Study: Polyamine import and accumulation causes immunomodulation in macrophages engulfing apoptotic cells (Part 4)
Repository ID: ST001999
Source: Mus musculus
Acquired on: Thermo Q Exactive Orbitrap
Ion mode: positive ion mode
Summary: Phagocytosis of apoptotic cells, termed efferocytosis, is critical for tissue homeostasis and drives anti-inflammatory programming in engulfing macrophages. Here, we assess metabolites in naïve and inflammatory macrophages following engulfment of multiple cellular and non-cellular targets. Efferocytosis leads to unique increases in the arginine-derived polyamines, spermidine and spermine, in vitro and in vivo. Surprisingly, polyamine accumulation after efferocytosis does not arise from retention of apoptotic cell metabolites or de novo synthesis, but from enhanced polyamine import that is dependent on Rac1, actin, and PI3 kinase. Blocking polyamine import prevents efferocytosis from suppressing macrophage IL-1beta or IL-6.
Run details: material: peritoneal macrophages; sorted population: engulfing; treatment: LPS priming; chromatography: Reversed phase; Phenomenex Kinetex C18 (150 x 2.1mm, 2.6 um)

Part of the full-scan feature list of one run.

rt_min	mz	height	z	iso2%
0.97	294.154	6.0e4	-	-
0.97	128.046	5.4e4	-	-
0.97	102.128	5.4e4	-	-
0.98	173.956	6.2e4	-	-
0.98	188.128	5.9e4	-	-
0.98	209.153	4.9e4	-	-
0.98	142.097	4.9e4	-	-
0.98	131.090	4.5e4	-	-
0.99	153.055	4.8e4	-	-
0.99	156.065	4.5e4	-	-
0.99	417.961	1.1e5	-	-
0.99	478.969	6.5e4	-	-
0.99	471.881	5.8e4	-	-
0.99	235.000	4.8e4	-	-
0.99	69.071	4.7e4	-	-
1.00	198.097	5.4e4	-	-
1.01	151.096	1.2e5	-	-
1.02	152.057	1.4e5	-	-
1.02	183.985	4.5e4	-	-
1.03	538.931	5.0e4	-	-
1.03	116.962	4.6e4	-	-
1.03	110.522	5.5e5	-	-
1.03	253.092	1.4e5	-	-
1.03	298.150	7.8e4	-	-
1.03	476.931	6.2e4	-	-
1.03	136.087	6.1e4	-	-
1.03	158.154	4.8e4	-	-
1.03	152.947	4.0e4	-	-
1.04	389.972	2.5e5	-	-
1.04	379.990	1.9e5	-	-
1.04	108.056	1.1e5	-	-
1.04	560.078	9.4e4	-	-
1.04	142.961	6.7e4	-	-
1.04	138.049	6.4e4	-	-
1.04	137.082	6.3e4	-	-
1.04	239.935	5.7e4	-	-
1.04	142.061	4.8e4	-	-
1.04	105.043	4.8e4	-	-
1.04	100.087	4.7e4	-	-
1.04	201.972	4.6e4	-	-
